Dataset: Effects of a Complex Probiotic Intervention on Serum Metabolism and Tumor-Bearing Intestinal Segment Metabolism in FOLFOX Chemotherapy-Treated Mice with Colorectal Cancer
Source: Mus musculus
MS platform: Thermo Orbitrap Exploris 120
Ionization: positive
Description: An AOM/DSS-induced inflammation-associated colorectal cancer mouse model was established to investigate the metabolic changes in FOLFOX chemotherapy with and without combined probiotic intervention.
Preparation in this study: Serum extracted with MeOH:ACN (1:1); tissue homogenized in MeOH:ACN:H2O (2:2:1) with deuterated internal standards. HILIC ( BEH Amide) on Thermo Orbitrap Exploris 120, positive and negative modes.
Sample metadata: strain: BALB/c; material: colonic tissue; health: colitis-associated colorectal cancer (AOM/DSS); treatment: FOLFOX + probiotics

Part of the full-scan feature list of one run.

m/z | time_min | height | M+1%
323.102 | 3.95 | 3.8e5 | -
289.187 | 3.95 | 3.1e5 | -
349.100 | 3.95 | 3.0e5 | -
351.097 | 3.95 | 2.3e5 | -
419.189 | 3.95 | 2.1e5 | -
389.048 | 3.95 | 2.1e5 | -
344.052 | 3.95 | 1.9e5 | -
314.123 | 3.95 | 1.9e5 | -
262.176 | 3.96 | 1.4e6 | -
430.704 | 3.96 | 1.3e6 | 40
165.051 | 3.96 | 9.4e5 | -
343.209 | 3.96 | 8.5e5 | 16
110.071 | 3.96 | 7.5e5 | -
122.081 | 3.96 | 7.3e5 | -
271.104 | 3.96 | 7.1e5 | -
140.002 | 3.96 | 5.1e5 | -
427.205 | 3.96 | 4.8e5 | -
303.177 | 3.96 | 4.2e5 | -
402.210 | 3.96 | 2.7e5 | -
210.133 | 3.96 | 2.6e5 | -
302.135 | 3.96 | 2.2e5 | -
231.097 | 3.98 | 2.3e6 | 10
317.193 | 3.98 | 1.9e6 | 12
303.130 | 3.98 | 1.2e6 | -
227.114 | 3.98 | 1.1e6 | -
347.204 | 3.98 | 4.5e5 | -
373.220 | 3.98 | 3.4e5 | -
133.097 | 3.98 | 3.3e5 | -
388.231 | 3.98 | 3.1e5 | -
284.085 | 3.98 | 3.1e5 | -
288.130 | 3.98 | 3.0e5 | -
247.103 | 3.98 | 2.3e5 | -
227.064 | 3.98 | 2.3e5 | -
378.212 | 3.98 | 1.9e5 | -
163.050 | 3.98 | 1.9e5 | -
274.103 | 3.99 | 2.1e6 | -
374.203 | 3.99 | 1.9e6 | -
275.135 | 3.99 | 1.2e6 | -
128.070 | 3.99 | 1.1e6 | -
245.124 | 3.99 | 6.7e5 | -
367.198 | 3.99 | 6.5e5 | 16
332.076 | 3.99 | 5.9e5 | -
503.258 | 3.99 | 5.1e5 | -
244.093 | 3.99 | 4.5e5 | -
248.088 | 3.99 | 3.3e5 | -
180.894 | 3.99 | 3.3e5 | -
306.129 | 3.99 | 3.1e5 | -
350.184 | 3.99 | 2.8e5 | 32
288.065 | 3.99 | 2.5e5 | -
474.292 | 3.99 | 2.4e5 | -
188.055 | 3.99 | 2.2e5 | -
266.160 | 3.99 | 1.9e5 | -
270.070 | 3.99 | 1.9e5 | -
146.980 | 4.00 | 6.0e5 | -
322.070 | 4.00 | 4.4e5 | -
136.061 | 4.00 | 3.1e5 | -
137.983 | 4.01 | 5.6e5 | -
257.932 | 4.01 | 2.7e5 | -
565.138 | 4.02 | 9.3e5 | 23
204.086 | 4.02 | 5.8e5 | -
235.092 | 4.04 | 1.8e6 | 8
142.938 | 4.04 | 1.5e6 | -
293.098 | 4.04 | 1.2e6 | 11
226.084 | 4.04 | 8.6e5 | -
177.123 | 4.04 | 8.1e5 | -
158.912 | 4.04 | 6.3e5 | -
412.113 | 4.04 | 3.5e5 | -
381.115 | 4.04 | 3.3e5 | -
473.120 | 4.04 | 2.8e5 | -
608.089 | 4.04 | 2.7e5 | -
289.114 | 4.04 | 2.6e5 | -
191.066 | 4.04 | 2.6e5 | -
341.182 | 4.04 | 2.4e5 | -
202.997 | 4.04 | 2.2e5 | -
116.070 | 4.05 | 2.1e6 | 5
262.103 | 4.05 | 2.0e6 | 9
433.205 | 4.05 | 6.6e5 | -
272.088 | 4.05 | 5.9e5 | -
164.920 | 4.05 | 5.6e5 | -
703.576 | 4.05 | 4.6e5 | -
219.097 | 4.05 | 3.6e5 | -
180.894 | 4.05 | 3.2e5 | -
166.086 | 4.05 | 2.8e5 | -
298.101 | 4.05 | 2.8e5 | -
472.290 | 4.05 | 2.2e5 | 55
247.129 | 4.05 | 2.1e5 | -
731.607 | 4.05 | 2.0e5 | -
414.246 | 4.06 | 1.2e6 | 18
300.203 | 4.06 | 7.7e5 | 14
278.160 | 4.06 | 6.4e5 | 30
418.205 | 4.06 | 6.4e5 | 14
176.103 | 4.06 | 5.4e5 | -
488.235 | 4.06 | 4.4e5 | -
397.208 | 4.06 | 4.2e5 | -
157.083 | 4.06 | 4.1e5 | -
126.102 | 4.06 | 4.0e5 | -
351.159 | 4.06 | 3.8e5 | 18
411.745 | 4.06 | 3.6e5 | 59
332.156 | 4.06 | 3.4e5 | -
224.103 | 4.06 | 2.9e5 | -
159.076 | 4.06 | 2.6e5 | -
404.168 | 4.06 | 2.6e5 | -
391.194 | 4.06 | 2.5e5 | -
150.058 | 4.06 | 2.5e5 | -
397.165 | 4.06 | 2.5e5 | -
133.133 | 4.06 | 2.0e5 | -
246.156 | 4.07 | 2.4e6 | 8
262.151 | 4.07 | 1.2e6 | -
203.103 | 4.07 | 9.1e5 | -
276.191 | 4.07 | 8.6e5 | -
221.113 | 4.07 | 6.2e5 | -
285.119 | 4.07 | 6.2e5 | -
430.193 | 4.07 | 6.1e5 | -
261.119 | 4.07 | 5.4e5 | -
359.204 | 4.07 | 5.0e5 | -
1008.512 | 4.07 | 4.9e5 | -
388.231 | 4.07 | 4.6e5 | -
271.104 | 4.07 | 3.6e5 | -
426.048 | 4.07 | 3.2e5 | -
156.964 | 4.07 | 2.9e5 | -
241.031 | 4.07 | 2.8e5 | -
318.177 | 4.07 | 2.2e5 | -
385.129 | 4.07 | 2.1e5 | -
373.220 | 4.07 | 1.9e5 | -
199.969 | 4.07 | 1.9e5 | -
347.204 | 4.07 | 1.9e5 | -
170.092 | 4.08 | 1.5e6 | 7
335.074 | 4.08 | 8.8e5 | -
292.114 | 4.08 | 8.5e5 | -
390.198 | 4.08 | 4.4e5 | -
95.060 | 4.08 | 4.3e5 | -
370.052 | 4.08 | 4.3e5 | -
357.056 | 4.08 | 3.6e5 | -
319.198 | 4.08 | 3.6e5 | -
359.156 | 4.08 | 3.6e5 | -
213.098 | 4.08 | 2.8e5 | -
329.157 | 4.08 | 2.7e5 | -
418.242 | 4.08 | 2.6e5 | -
387.199 | 4.08 | 2.4e5 | -
302.146 | 4.08 | 2.0e5 | -
615.358 | 4.08 | 2.0e5 | -
416.251 | 4.09 | 5.4e5 | -
214.969 | 4.09 | 4.4e5 | -
490.948 | 4.09 | 3.6e5 | 70
230.943 | 4.09 | 2.3e5 | -
250.645 | 4.11 | 1.5e6 | 24
405.198 | 4.11 | 1.5e6 | -
324.059 | 4.11 | 1.3e6 | 10
341.096 | 4.11 | 9.1e5 | -
319.114 | 4.11 | 8.4e5 | -
346.041 | 4.11 | 6.2e5 | -
361.183 | 4.11 | 3.7e5 | -
112.050 | 4.12 | 3.8e5 | -
460.252 | 4.12 | 3.3e5 | -
333.188 | 4.12 | 2.9e5 | -
500.283 | 4.12 | 2.8e5 | -
492.242 | 4.12 | 2.0e5 | -
500.314 | 4.12 | 2.0e5 | -
633.331 | 4.12 | 1.9e5 | -
180.088 | 4.13 | 1.6e6 | -
568.140 | 4.13 | 1.5e6 | 24
289.187 | 4.13 | 1.2e6 | 11
345.213 | 4.13 | 1.1e6 | 15
246.108 | 4.13 | 9.7e5 | -
248.160 | 4.13 | 8.8e5 | -
590.121 | 4.13 | 4.2e5 | -
233.113 | 4.13 | 3.9e5 | -
673.352 | 4.13 | 3.7e5 | -
550.128 | 4.13 | 3.5e5 | -
416.226 | 4.13 | 3.0e5 | -
627.176 | 4.13 | 2.9e5 | -
428.262 | 4.13 | 2.5e5 | -
347.168 | 4.13 | 2.4e5 | -
240.132 | 4.13 | 1.9e5 | -
563.230 | 4.14 | 1.4e6 | 24
475.263 | 4.14 | 1.3e6 | 22
546.203 | 4.14 | 1.2e6 | 21
584.159 | 4.14 | 1.2e6 | 22
212.043 | 4.14 | 8.6e5 | -
238.135 | 4.14 | 5.8e5 | -
274.990 | 4.14 | 4.2e5 | -
290.964 | 4.14 | 2.6e5 | -
184.959 | 4.14 | 2.2e5 | -
574.320 | 4.14 | 1.9e5 | -
313.064 | 4.15 | 2.2e6 | -
489.115 | 4.15 | 1.6e6 | 17
315.080 | 4.15 | 1.5e6 | 10
291.082 | 4.15 | 1.4e6 | -
329.038 | 4.15 | 1.0e6 | -
143.081 | 4.15 | 4.2e5 | -
293.098 | 4.15 | 3.1e5 | -
331.045 | 4.15 | 2.7e5 | -
432.222 | 4.15 | 2.6e5 | -
495.779 | 4.15 | 2.5e5 | 50
270.169 | 4.15 | 2.4e5 | 28
330.854 | 4.15 | 1.9e5 | -
84.081 | 4.15 | 1.9e5 | -
234.145 | 4.16 | 1.9e6 | 9
404.226 | 4.16 | 6.5e5 | -
431.236 | 4.16 | 3.7e5 | -
405.210 | 4.16 | 3.0e5 | -
364.065 | 4.16 | 2.9e5 | -
182.058 | 4.16 | 2.5e5 | -
400.230 | 4.16 | 2.5e5 | -
120.081 | 4.16 | 2.1e5 | -
422.225 | 4.16 | 2.0e5 | -
238.038 | 4.16 | 1.9e5 | -
247.094 | 4.18 | 2.8e6 | -
339.097 | 4.18 | 2.0e6 | 10
361.079 | 4.18 | 1.9e6 | 11
174.135 | 4.18 | 1.1e6 | 7
377.053 | 4.18 | 6.1e5 | -
383.061 | 4.18 | 2.8e5 | -
345.071 | 4.19 | 9.7e5 | -
204.087 | 4.19 | 6.3e5 | -
447.068 | 4.19 | 6.0e5 | -
544.284 | 4.19 | 3.7e5 | -
333.177 | 4.19 | 2.4e5 | -
186.076 | 4.19 | 2.1e5 | -
374.215 | 4.20 | 1.6e6 | 13
356.076 | 4.20 | 1.4e6 | -
343.234 | 4.20 | 7.2e5 | 18
476.246 | 4.20 | 5.4e5 | -
386.240 | 4.20 | 4.8e5 | -
378.058 | 4.20 | 4.3e5 | -
428.176 | 4.20 | 3.7e5 | -
357.225 | 4.20 | 3.5e5 | -
450.158 | 4.20 | 3.4e5 | -
415.207 | 4.20 | 2.4e5 | -
343.209 | 4.21 | 2.2e6 | 14
349.055 | 4.21 | 7.8e5 | 13
417.246 | 4.21 | 6.3e5 | -
331.198 | 4.21 | 5.9e5 | -
371.037 | 4.21 | 3.4e5 | -
106.086 | 4.21 | 2.3e5 | -
532.285 | 4.21 | 2.0e5 | -
360.199 | 4.21 | 1.9e5 | -
323.169 | 4.21 | 1.9e5 | -
275.171 | 4.22 | 1.8e6 | 11
308.102 | 4.22 | 1.3e6 | -
324.046 | 4.22 | 8.7e5 | -
259.092 | 4.22 | 7.2e5 | -
262.140 | 4.22 | 6.3e5 | -
340.020 | 4.22 | 2.3e5 | -
346.027 | 4.22 | 2.0e5 | -
284.053 | 4.23 | 1.3e6 | 9
375.199 | 4.23 | 9.7e5 | -
302.064 | 4.23 | 5.5e5 | -
146.165 | 4.23 | 4.6e5 | -
531.293 | 4.23 | 2.7e5 | 51
407.229 | 4.23 | 2.7e5 | -
110.071 | 4.25 | 8.9e5 | -
361.183 | 4.25 | 5.6e5 | -
159.168 | 4.25 | 3.5e5 | -
539.294 | 4.25 | 2.9e5 | 49
305.181 | 4.25 | 2.3e5 | -
402.235 | 4.25 | 2.2e5 | -
289.162 | 4.26 | 2.1e6 | 9
188.176 | 4.26 | 1.2e6 | -
72.081 | 4.26 | 8.8e5 | -
263.087 | 4.26 | 7.8e5 | -
89.107 | 4.26 | 6.4e5 | -
374.156 | 4.26 | 6.2e5 | -
140.093 | 4.26 | 5.9e5 | -
397.256 | 4.26 | 5.4e5 | 20
432.222 | 4.26 | 4.6e5 | -
245.077 | 4.26 | 4.5e5 | -
390.210 | 4.26 | 3.7e5 | -
191.139 | 4.26 | 2.6e5 | -
315.172 | 4.26 | 2.2e5 | -
653.112 | 4.26 | 2.2e5 | -
376.219 | 4.26 | 2.2e5 | -
503.258 | 4.26 | 2.0e5 | -
272.172 | 4.27 | 2.9e6 | 12
299.085 | 4.27 | 1.8e6 | -
346.208 | 4.27 | 1.4e6 | 15
484.117 | 4.27 | 1.2e6 | 17
315.059 | 4.27 | 6.4e5 | -
208.118 | 4.27 | 3.9e5 | -
474.268 | 4.27 | 3.8e5 | -
506.099 | 4.27 | 3.3e5 | -
418.230 | 4.27 | 2.4e5 | -
258.145 | 4.27 | 2.3e5 | -
319.161 | 4.27 | 2.2e5 | -
260.077 | 4.27 | 2.0e5 | -
505.237 | 4.27 | 1.9e5 | -
290.146 | 4.28 | 2.6e6 | 11
249.072 | 4.28 | 4.3e5 | -
314.121 | 4.28 | 3.5e5 | -
246.181 | 4.28 | 3.3e5 | -
690.353 | 4.28 | 2.9e5 | -
345.680 | 4.28 | 2.1e5 | -
298.137 | 4.28 | 2.1e5 | -
428.037 | 4.29 | 2.0e6 | 12
347.193 | 4.29 | 5.2e5 | -
450.019 | 4.29 | 4.3e5 | -
340.081 | 4.29 | 3.3e5 | -
487.255 | 4.29 | 2.4e5 | -
334.125 | 4.29 | 2.1e5 | -
346.041 | 4.30 | 3.2e5 | -
480.280 | 4.30 | 2.6e5 | -
318.177 | 4.30 | 2.0e5 | -
324.059 | 4.32 | 8.7e5 | 10
200.953 | 4.32 | 5.6e5 | -
216.927 | 4.32 | 2.7e5 | -
404.212 | 4.32 | 2.0e5 | -
204.134 | 4.33 | 2.1e6 | 10
574.809 | 4.33 | 6.2e5 | 58
636.284 | 4.33 | 4.7e5 | -
219.005 | 4.33 | 4.5e5 | -
313.029 | 4.33 | 4.3e5 | -
997.009 | 4.33 | 3.2e5 | 122
273.037 | 4.33 | 2.9e5 | -
346.183 | 4.33 | 2.7e5 | -
264.144 | 4.33 | 2.6e5 | -
266.160 | 4.33 | 2.6e5 | -
332.193 | 4.34 | 5.1e5 | -
785.891 | 4.34 | 4.4e5 | 84
405.174 | 4.34 | 3.3e5 | -
382.214 | 4.34 | 2.8e5 | 37
530.773 | 4.34 | 2.8e5 | -
539.290 | 4.34 | 2.8e5 | -
305.001 | 4.35 | 5.7e5 | -
874.440 | 4.35 | 2.7e5 | 131
461.248 | 4.35 | 2.1e5 | -
447.233 | 4.35 | 1.9e5 | -
329.193 | 4.36 | 2.6e6 | 14
223.082 | 4.36 | 1.1e6 | 10
364.065 | 4.36 | 5.1e5 | -
313.112 | 4.36 | 3.7e5 | -
362.203 | 4.36 | 3.0e5 | -
645.383 | 4.36 | 2.4e5 | 117
223.075 | 4.36 | 2.3e5 | -
419.189 | 4.36 | 2.3e5 | -
261.156 | 4.37 | 1.0e6 | -
122.081 | 4.37 | 9.9e5 | -
262.176 | 4.37 | 9.8e5 | -
756.869 | 4.37 | 8.8e5 | 76
433.204 | 4.37 | 6.8e5 | -
376.194 | 4.37 | 5.3e5 | -
147.113 | 4.37 | 4.4e5 | -
745.878 | 4.37 | 3.7e5 | 76
612.128 | 4.37 | 2.5e5 | -
754.391 | 4.37 | 2.4e5 | 80
764.856 | 4.37 | 1.9e5 | -
284.663 | 4.39 | 3.7e5 | 25
399.145 | 4.40 | 1.0e6 | 26
449.077 | 4.40 | 8.9e5 | 15
771.875 | 4.40 | 8.5e5 | 91
690.597 | 4.40 | 6.1e5 | 46
769.397 | 4.40 | 5.2e5 | 86
690.347 | 4.40 | 4.3e5 | 117
760.884 | 4.40 | 4.0e5 | -
457.252 | 4.40 | 4.0e5 | -
488.258 | 4.40 | 3.4e5 | -
465.051 | 4.40 | 2.6e5 | -
320.975 | 4.41 | 5.0e5 | -
390.198 | 4.41 | 2.6e5 | -
271.152 | 4.42 | 3.0e6 | 29
283.019 | 4.42 | 2.7e6 | 7
149.128 | 4.42 | 1.2e6 | -
261.037 | 4.42 | 1.1e6 | 8
243.026 | 4.42 | 9.1e5 | -
278.063 | 4.42 | 7.2e5 | -
225.016 | 4.42 | 7.1e5 | -
521.067 | 4.42 | 6.1e5 | -
298.993 | 4.42 | 5.7e5 | -
170.058 | 4.42 | 5.2e5 | -
541.298 | 4.42 | 4.5e5 | 31
543.049 | 4.42 | 4.5e5 | -
402.979 | 4.42 | 4.0e5 | -
88.076 | 4.42 | 4.0e5 | -
591.795 | 4.42 | 3.5e5 | 57
142.948 | 4.42 | 3.2e5 | -
127.039 | 4.42 | 2.8e5 | -
588.788 | 4.42 | 2.8e5 | 91
389.517 | 4.42 | 2.1e5 | -
98.984 | 4.42 | 1.9e5 | -
205.118 | 4.42 | 1.9e5 | -
419.225 | 4.43 | 5.5e5 | 16
489.231 | 4.43 | 3.5e5 | 59
207.005 | 4.43 | 2.8e5 | -
262.907 | 4.43 | 1.9e5 | -
664.172 | 4.44 | 2.3e5 | -
235.071 | 4.45 | 7.1e5 | 13
424.038 | 4.45 | 5.2e5 | -
293.098 | 4.47 | 1.2e6 | 11
402.056 | 4.47 | 1.1e6 | 11
584.133 | 4.47 | 1.0e6 | -
235.092 | 4.47 | 1.0e6 | -
314.668 | 4.47 | 5.0e5 | 31
291.659 | 4.47 | 3.3e5 | -
518.268 | 4.47 | 2.6e5 | -
456.236 | 4.47 | 2.4e5 | 61
283.967 | 4.47 | 2.4e5 | -
185.990 | 4.47 | 2.3e5 | -
244.165 | 4.48 | 9.3e5 | 11
315.203 | 4.48 | 5.8e5 | -
276.168 | 4.48 | 3.5e5 | 31
386.222 | 4.48 | 2.6e5 | -
